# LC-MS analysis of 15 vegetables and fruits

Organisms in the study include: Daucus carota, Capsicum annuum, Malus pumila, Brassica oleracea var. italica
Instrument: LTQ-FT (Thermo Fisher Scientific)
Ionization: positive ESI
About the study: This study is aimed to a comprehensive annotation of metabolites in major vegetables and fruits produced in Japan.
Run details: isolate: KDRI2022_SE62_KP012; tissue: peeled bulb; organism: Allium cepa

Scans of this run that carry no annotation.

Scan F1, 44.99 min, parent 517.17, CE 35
(273.17, 31)
(303.09, 35)
(305.10, 36)
(325.19, 466)
(337.14, 695)
(342.96, 115)
(355.08, 203)
(487.10, 999)
(499.07, 133)

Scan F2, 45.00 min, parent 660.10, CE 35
(219.13, 169)
(221.09, 41)
(348.23, 48)
(428.93, 43)
(430.04, 97)
(531.12, 117)
(532.16, 267)
(533.01, 999)
(587.19, 77)
(644.10, 38)

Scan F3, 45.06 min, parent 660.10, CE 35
(219.10, 125)
(427.92, 99)
(530.97, 999)
(585.08, 90)

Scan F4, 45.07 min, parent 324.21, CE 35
(212.03, 38)
(268.13, 999)

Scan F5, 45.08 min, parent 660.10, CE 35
(219.05, 137)
(220.09, 64)
(427.95, 79)
(429.11, 56)
(530.97, 603)
(531.99, 999)
(575.51, 38)
(586.16, 72)
(637.07, 36)
(643.27, 46)

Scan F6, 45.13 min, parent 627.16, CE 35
(303.12, 470)
(338.11, 32)
(464.47, 32)
(465.15, 999)
(493.22, 34)
(590.57, 32)

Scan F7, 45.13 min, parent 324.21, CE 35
(268.12, 999)

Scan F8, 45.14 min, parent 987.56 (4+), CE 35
(422.24, 33)
(630.27, 37)
(721.45, 47)
(769.90, 67)
(820.00, 70)
(829.84, 33)
(835.45, 353)
(836.41, 56)
(848.27, 71)
(868.13, 99)
(877.03, 110)
(904.49, 89)
(932.38, 48)
(938.65, 999)
(939.33, 98)
(968.60, 36)
(1011.15, 32)
(1014.79, 37)
(1024.05, 59)
(1030.66, 71)
(1053.48, 35)
(1097.18, 630)
(1097.99, 64)
(1118.14, 154)
(1132.54, 317)
(1133.61, 80)
(1137.96, 71)
(1243.73, 41)
(1252.83, 383)
(1358.58, 46)
(1407.45, 102)
(1441.62, 117)
(1442.40, 37)
(1484.06, 75)
(1752.61, 33)

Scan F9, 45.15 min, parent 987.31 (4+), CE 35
(525.36, 256)
(538.07, 113)
(566.85, 274)
(697.89, 93)
(727.09, 202)
(829.86, 545)
(850.47, 130)
(904.54, 435)
(911.31, 113)
(932.52, 512)
(938.58, 982)
(943.42, 158)
(956.68, 215)
(964.47, 460)
(965.76, 748)
(969.08, 393)
(974.64, 490)
(1008.73, 329)
(1031.90, 280)
(1097.21, 999)
(1118.18, 734)
(1123.76, 590)
(1132.48, 674)
(1133.38, 182)
(1154.81, 252)
(1163.55, 126)
(1243.93, 210)
(1252.71, 428)
(1278.22, 176)
(1366.84, 309)
(1377.50, 121)
(1396.33, 107)
(1406.69, 182)
(1407.33, 418)
(1441.48, 241)
(1986.95, 393)

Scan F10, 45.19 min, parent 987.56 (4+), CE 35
(671.92, 47)
(835.47, 162)
(844.42, 39)
(867.90, 165)
(904.31, 66)
(933.58, 98)
(938.63, 999)
(939.33, 139)
(965.78, 131)
(966.55, 56)
(969.51, 34)
(1014.63, 218)
(1097.16, 270)
(1097.84, 62)
(1132.41, 222)
(1150.83, 36)
(1154.42, 62)
(1157.12, 140)
(1252.80, 205)
(1400.82, 32)
(1441.70, 109)
(1442.65, 57)

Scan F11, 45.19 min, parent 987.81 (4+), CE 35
(593.25, 40)
(732.09, 56)
(830.14, 73)
(835.55, 323)
(836.16, 72)
(849.35, 44)
(867.96, 133)
(877.09, 84)
(904.53, 42)
(932.68, 112)
(933.49, 73)
(938.80, 999)
(970.80, 36)
(1014.90, 128)
(1030.13, 30)
(1048.79, 36)
(1087.89, 54)
(1097.21, 825)
(1113.60, 33)
(1118.29, 121)
(1118.93, 108)
(1119.80, 34)
(1132.40, 457)
(1133.71, 71)
(1141.24, 101)
(1149.63, 77)
(1252.91, 241)
(1253.73, 47)
(1359.02, 79)
(1407.90, 99)
(1440.92, 40)
(1441.65, 233)
(1442.61, 115)
(1457.47, 35)

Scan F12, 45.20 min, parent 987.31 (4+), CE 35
(305.00, 63)
(468.06, 68)
(503.43, 87)
(593.41, 68)
(750.61, 167)
(791.47, 60)
(825.15, 128)
(829.49, 620)
(835.66, 355)
(849.68, 307)
(896.37, 331)
(911.14, 519)
(920.13, 63)
(925.50, 631)
(932.68, 440)
(938.64, 851)
(939.27, 203)
(940.85, 127)
(970.55, 307)
(1096.94, 569)
(1112.49, 157)
(1118.23, 304)
(1130.09, 136)
(1132.52, 999)
(1150.70, 67)
(1153.54, 99)
(1208.31, 69)
(1217.25, 191)
(1243.81, 370)
(1252.57, 217)
(1342.27, 124)
(1358.62, 126)
(1407.34, 681)
(1414.42, 83)
(1441.68, 389)
(1497.50, 67)

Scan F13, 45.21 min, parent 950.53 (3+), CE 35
(310.23, 65)
(429.05, 205)
(443.39, 58)
(496.45, 63)
(553.72, 138)
(598.17, 68)
(625.60, 80)
(706.46, 51)
(788.40, 111)
(793.47, 69)
(805.32, 281)
(809.47, 142)
(821.23, 191)
(837.44, 80)
(860.13, 92)
(886.26, 119)
(903.44, 256)
(905.96, 577)
(926.45, 711)
(932.28, 999)
(933.06, 147)
(966.38, 339)
(1028.58, 203)
(1080.01, 281)
(1096.82, 276)
(1177.08, 133)
(1203.21, 387)
(1235.50, 401)
(1448.63, 204)
(1613.80, 590)
(1796.20, 311)

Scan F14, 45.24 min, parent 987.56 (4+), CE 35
(501.73, 56)
(699.16, 45)
(721.48, 79)
(750.79, 92)
(820.23, 49)
(835.80, 123)
(856.06, 52)
(867.88, 330)
(875.64, 36)
(876.97, 64)
(897.24, 35)
(904.46, 49)
(915.26, 55)
(938.56, 999)
(939.35, 40)
(965.06, 36)
(998.89, 41)
(1014.64, 102)
(1097.16, 495)
(1118.74, 93)
(1132.22, 229)
(1133.22, 68)
(1141.96, 35)
(1149.80, 65)
(1153.50, 265)
(1194.85, 106)
(1252.55, 65)
(1253.24, 94)
(1317.14, 72)
(1407.25, 97)
(1441.47, 112)
(1753.03, 33)

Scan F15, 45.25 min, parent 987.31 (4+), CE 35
(615.41, 65)
(769.43, 142)
(835.57, 116)
(876.95, 88)
(910.53, 110)
(921.89, 66)
(933.13, 133)
(938.56, 999)
(951.19, 46)
(965.78, 129)
(968.97, 144)
(971.49, 155)
(999.29, 112)
(1014.96, 94)
(1097.17, 90)
(1118.32, 39)
(1132.37, 359)
(1243.95, 68)
(1252.58, 175)
(1314.79, 33)
(1315.55, 35)
(1358.83, 38)
(1401.25, 59)
(1441.48, 80)

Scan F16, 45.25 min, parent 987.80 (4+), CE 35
(484.22, 39)
(593.34, 72)
(672.28, 34)
(721.52, 68)
(769.75, 41)
(826.30, 33)
(835.51, 182)
(836.13, 162)
(849.50, 40)
(868.14, 126)
(876.71, 40)
(877.44, 74)
(904.52, 41)
(905.50, 50)
(925.52, 37)
(932.76, 107)
(933.46, 36)
(938.81, 999)
(939.58, 42)
(999.38, 33)
(1015.11, 90)
(1068.31, 49)
(1097.25, 474)
(1098.01, 85)
(1118.46, 108)
(1132.42, 273)
(1133.57, 75)
(1149.58, 59)
(1154.75, 53)
(1204.79, 46)
(1243.64, 39)
(1252.85, 334)
(1253.81, 32)
(1407.55, 144)
(1441.71, 90)
(1442.74, 86)

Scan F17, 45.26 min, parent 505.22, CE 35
(326.13, 132)
(343.14, 999)

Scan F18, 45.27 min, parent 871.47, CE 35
(251.17, 88)
(269.22, 347)
(287.22, 395)
(383.47, 46)
(395.30, 79)
(413.16, 272)
(415.21, 35)
(419.25, 131)
(431.20, 423)
(433.21, 36)
(545.18, 48)
(557.05, 42)
(563.24, 299)
(565.11, 179)
(575.24, 46)
(577.18, 48)
(593.20, 117)
(673.29, 38)
(677.61, 32)
(707.01, 32)
(709.26, 999)
(725.06, 43)
(817.26, 45)
(835.34, 51)
(853.12, 42)

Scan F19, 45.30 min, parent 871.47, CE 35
(251.25, 84)
(269.14, 337)
(287.20, 294)
(383.21, 31)
(395.19, 90)
(401.26, 39)
(413.29, 206)
(415.27, 32)
(419.22, 136)
(431.30, 382)
(433.08, 32)
(541.22, 57)
(545.40, 59)
(557.34, 55)
(559.19, 31)
(563.19, 263)
(565.21, 155)
(575.12, 39)
(577.34, 54)
(593.19, 120)
(689.35, 31)
(691.08, 30)
(707.20, 33)
(709.27, 999)
(817.33, 35)
(835.30, 48)

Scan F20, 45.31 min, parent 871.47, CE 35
(251.16, 122)
(269.18, 245)
(287.15, 252)
(395.32, 90)
(413.27, 220)
(415.27, 33)
(419.12, 130)
(431.27, 388)
(527.22, 32)
(541.29, 69)
(545.42, 35)
(557.27, 44)
(563.23, 214)
(564.47, 54)
(565.17, 114)
(575.32, 40)
(577.26, 31)
(593.24, 122)
(691.13, 34)
(709.27, 999)
(710.34, 76)
(725.26, 32)
(739.20, 36)
(817.27, 33)
(835.33, 40)
(853.46, 40)

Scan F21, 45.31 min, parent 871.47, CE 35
(251.17, 122)
(252.45, 98)
(253.41, 63)
(269.06, 266)
(270.25, 221)
(271.19, 180)
(287.07, 317)
(288.13, 405)
(289.33, 87)
(395.34, 108)
(396.12, 94)
(401.23, 64)
(413.47, 305)
(414.35, 170)
(415.32, 158)
(419.14, 101)
(420.22, 160)
(421.31, 75)
(431.33, 240)
(432.31, 648)
(433.46, 160)
(522.34, 91)
(542.23, 73)
(559.37, 91)
(563.35, 108)
(564.45, 289)
(565.37, 331)
(566.34, 95)
(593.26, 71)
(594.30, 234)
(709.54, 250)
(710.43, 999)
(711.33, 658)
(726.28, 113)
(837.33, 91)
(855.38, 85)

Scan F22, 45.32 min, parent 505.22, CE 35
(326.16, 140)
(343.17, 999)

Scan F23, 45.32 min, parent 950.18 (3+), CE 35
(289.15, 88)
(414.81, 136)
(606.34, 155)
(607.26, 62)
(749.09, 178)
(764.40, 105)
(779.07, 293)
(801.18, 116)
(803.22, 112)
(807.23, 200)
(808.87, 62)
(809.63, 91)
(856.89, 71)
(878.76, 222)
(918.50, 215)
(928.93, 337)
(929.96, 71)
(931.94, 660)
(932.80, 556)
(935.35, 62)
(965.96, 84)
(1048.95, 387)
(1065.03, 539)
(1069.02, 220)
(1069.74, 999)
(1086.13, 460)
(1091.01, 159)
(1205.01, 113)
(1228.89, 116)
(1235.89, 61)
(1255.48, 65)
(1399.72, 68)
(1447.65, 142)
(1514.59, 79)
(1598.12, 136)
(1812.04, 309)

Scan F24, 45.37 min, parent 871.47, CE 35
(251.20, 128)
(269.22, 327)
(287.11, 303)
(377.37, 32)
(383.34, 33)
(395.29, 125)
(401.27, 45)
(413.29, 240)
(415.24, 48)
(419.13, 105)
(431.23, 376)
(541.29, 41)
(545.18, 45)
(557.32, 33)
(559.23, 38)
(563.26, 219)
(565.26, 177)
(575.27, 55)
(577.33, 39)
(593.30, 104)
(709.25, 999)
(725.26, 40)
(835.25, 63)
(853.42, 35)

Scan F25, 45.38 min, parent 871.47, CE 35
(251.08, 109)
(269.13, 333)
(287.19, 276)
(395.30, 111)
(401.25, 34)
(413.23, 260)
(419.32, 122)
(431.20, 442)
(541.31, 52)
(545.29, 40)
(557.32, 42)
(559.36, 40)
(563.27, 293)
(565.20, 164)
(575.23, 39)
(577.33, 48)
(593.26, 117)
(691.41, 33)
(709.25, 999)
(725.25, 46)
(739.28, 33)
(835.42, 35)
(853.09, 40)

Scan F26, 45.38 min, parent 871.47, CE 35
(251.20, 79)
(252.29, 76)
(269.16, 192)
(270.19, 273)
(271.23, 99)
(287.15, 250)
(288.20, 220)
(289.18, 114)
(396.32, 87)
(397.23, 77)
(413.16, 113)
(414.25, 174)
(415.21, 145)
(419.21, 78)
(420.22, 57)
(421.05, 67)
(431.25, 178)
(432.27, 247)
(433.36, 231)
(434.39, 45)
(543.39, 49)
(547.37, 48)
(563.31, 98)
(564.34, 144)
(565.37, 300)
(566.20, 98)
(567.10, 83)
(576.25, 49)
(594.16, 59)
(595.23, 98)
(675.18, 52)
(691.26, 49)
(709.19, 132)
(710.44, 360)
(711.27, 999)
(837.32, 122)

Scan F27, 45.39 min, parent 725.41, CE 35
(251.13, 133)
(269.24, 373)
(287.20, 166)
(395.23, 77)
(401.30, 36)
(413.19, 88)
(419.23, 339)
(431.31, 87)
(563.26, 999)

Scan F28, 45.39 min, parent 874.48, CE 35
(251.04, 86)
(252.15, 55)
(269.18, 182)
(270.17, 196)
(271.13, 160)
(287.18, 330)
(288.16, 166)
(383.31, 62)
(396.20, 87)
(413.09, 133)
(414.24, 164)
(415.43, 88)
(416.15, 86)
(417.23, 104)
(420.29, 95)
(428.13, 61)
(431.33, 331)
(432.50, 213)
(433.35, 301)
(548.34, 104)
(558.38, 67)
(564.34, 100)
(565.29, 227)
(566.21, 273)
(567.02, 103)
(568.25, 168)
(596.40, 130)
(692.32, 60)
(710.19, 382)
(711.49, 668)
(712.32, 999)
(726.30, 81)
(745.31, 109)
(820.65, 64)
(831.49, 102)
(838.33, 100)

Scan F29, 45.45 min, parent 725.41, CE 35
(251.12, 131)
(269.18, 365)
(287.10, 158)
(383.31, 38)
(395.28, 82)
(401.29, 41)
(413.26, 84)
(419.14, 377)
(431.16, 86)
(563.33, 999)
(689.20, 31)

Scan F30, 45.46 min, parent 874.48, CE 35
(251.32, 122)
(252.23, 121)
(253.03, 138)
(269.15, 288)
(270.21, 422)
(271.22, 232)
(287.17, 371)
(288.37, 303)
(289.13, 157)
(290.00, 124)
(384.08, 102)
(385.25, 130)
(386.34, 133)
(396.57, 90)
(414.22, 244)
(415.18, 164)
(421.31, 98)
(431.18, 306)
(432.30, 276)
(433.34, 281)
(549.17, 107)
(559.18, 93)
(563.18, 162)
(564.47, 260)
(565.37, 323)
(566.09, 116)
(567.29, 143)
(568.23, 179)
(594.60, 136)
(595.50, 156)
(710.28, 296)
(711.31, 633)
(712.32, 999)
(801.85, 87)
(853.49, 90)
(856.33, 170)

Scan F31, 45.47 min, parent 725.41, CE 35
(251.20, 104)
(269.13, 344)
(270.13, 43)
(287.16, 151)
(383.20, 30)
(395.32, 58)
(401.22, 35)
(413.20, 74)
(419.16, 366)
(420.27, 54)
(431.29, 83)
(563.25, 999)
(564.41, 167)

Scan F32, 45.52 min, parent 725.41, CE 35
(251.20, 123)
(269.13, 377)
(287.12, 167)
(383.16, 36)
(395.31, 60)
(401.25, 54)
(413.28, 81)
(419.22, 359)
(431.24, 76)
(563.24, 999)

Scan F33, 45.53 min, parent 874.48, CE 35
(269.02, 101)
(269.87, 268)
(271.10, 174)
(272.03, 89)
(287.31, 116)
(288.09, 178)
(289.09, 169)
(294.14, 85)
(305.33, 112)
(397.55, 105)
(413.58, 189)
(414.93, 99)
(419.23, 91)
(420.45, 114)
(428.21, 105)
(431.29, 160)
(432.32, 274)
(433.48, 234)
(434.24, 181)
(506.45, 101)
(512.44, 83)
(548.27, 115)
(559.46, 114)
(562.51, 155)
(564.08, 85)
(565.06, 143)
(566.06, 250)
(567.89, 101)
(657.17, 133)
(660.42, 95)
(691.69, 91)
(710.25, 364)
(711.33, 354)
(712.37, 999)
(838.47, 287)
(855.80, 82)

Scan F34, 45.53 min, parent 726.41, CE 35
(251.11, 125)
(269.13, 317)
(270.25, 45)
(287.19, 159)
(383.25, 32)
(395.34, 60)
(401.13, 38)
(413.19, 78)
(419.19, 379)
(420.13, 59)
(431.22, 80)
(563.25, 999)
(564.34, 180)

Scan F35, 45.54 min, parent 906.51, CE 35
(521.26, 785)
(676.75, 807)
(777.33, 975)
(823.82, 999)

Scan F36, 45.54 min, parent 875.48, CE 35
(252.10, 138)
(253.15, 206)
(269.22, 197)
(270.54, 180)
(271.30, 111)
(288.18, 328)
(289.07, 273)
(383.77, 142)
(396.19, 133)
(403.06, 147)
(414.41, 245)
(415.36, 174)
(416.40, 267)
(417.27, 146)
(432.54, 123)
(433.35, 268)
(434.41, 373)
(526.27, 141)
(558.68, 107)
(563.22, 164)
(564.25, 123)
(565.39, 114)
(566.60, 254)
(567.45, 151)
(568.13, 157)
(569.16, 191)
(579.17, 114)
(580.21, 103)
(659.66, 102)
(708.97, 102)
(710.24, 195)
(711.24, 624)
(712.46, 999)
(713.32, 680)
(758.71, 156)
(857.00, 106)

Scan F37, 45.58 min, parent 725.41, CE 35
(251.14, 122)
(269.14, 387)
(270.22, 34)
(287.13, 169)
(383.20, 31)
(395.27, 48)
(401.21, 39)
(413.21, 94)
(419.15, 400)
(420.23, 50)
(431.22, 78)
(563.28, 999)
(564.29, 217)
(707.27, 43)

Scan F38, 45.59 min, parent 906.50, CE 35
(346.19, 274)
(573.53, 438)
(701.76, 220)
(777.08, 872)
(831.31, 999)
(869.99, 838)
(871.64, 459)
(888.06, 452)

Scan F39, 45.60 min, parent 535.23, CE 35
(356.24, 68)
(373.23, 999)
(406.00, 36)

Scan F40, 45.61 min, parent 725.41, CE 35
(251.04, 70)
(252.15, 81)
(269.10, 223)
(270.14, 289)
(271.25, 57)
(287.15, 144)
(288.19, 99)
(396.42, 46)
(414.33, 44)
(415.19, 35)
(419.09, 126)
(420.12, 288)
(421.26, 77)
(432.22, 76)
(563.20, 187)
(564.31, 999)
(565.38, 507)
(709.25, 36)
